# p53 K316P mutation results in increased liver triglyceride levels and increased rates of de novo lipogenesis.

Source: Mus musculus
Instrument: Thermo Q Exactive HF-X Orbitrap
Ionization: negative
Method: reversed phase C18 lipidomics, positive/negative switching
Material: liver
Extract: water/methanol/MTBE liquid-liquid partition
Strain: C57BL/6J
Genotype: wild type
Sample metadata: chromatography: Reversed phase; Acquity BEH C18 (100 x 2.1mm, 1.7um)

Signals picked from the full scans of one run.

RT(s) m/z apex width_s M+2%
1021 218.7241 3.0e5 64 -
1023 236.9955 1.2e5 23 -
1023 204.9891 1.1e5 22 -
1023 326.9882 9.5e4 13 -
1023 346.9938 8.2e4 9 -
1024 768.5520 1.7e5 11 -
1024 218.7197 1.2e5 11 -
1024 502.9950 1.1e5 8 -
1025 816.8645 1.9e5 47 -
1025 305.0033 1.2e5 14 -
1025 322.2144 1.0e5 13 -
1027 1091.7547 2.0e5 50 -
1027 831.5969 1.5e5 22 -
1027 743.5445 1.5e5 31 -
1027 347.0126 1.1e5 11 -
1027 248.9961 1.0e5 30 -
1028 1465.9687 2.6e5 122 -
1028 300.9916 1.4e5 32 -
1028 1452.9964 1.4e5 20 -
1028 351.0070 1.4e5 10 -
1028 998.0654 1.3e5 38 -
1028 353.0038 9.6e4 14 -
1030 942.0025 1.6e5 10 -
1030 469.2847 1.4e5 22 -
1030 348.9910 1.2e5 6 -
1030 279.1640 1.1e5 19 -
1030 368.9972 9.8e4 24 -
1030 501.0173 9.3e4 14 -
1031 669.4583 2.0e5 114 -
1031 788.8326 1.8e5 89 -
1031 373.0106 1.4e5 36 -
1031 417.0174 1.2e5 10 -
1031 886.5544 1.2e5 13 -
1031 437.0035 1.2e5 27 -
1031 783.5011 1.2e5 10 -
1033 815.8611 2.8e5 89 -
1033 885.9396 1.8e5 25 -
1033 855.5984 1.7e5 14 -
1033 1216.8320 1.5e5 43 -
1033 332.9980 1.3e5 44 -
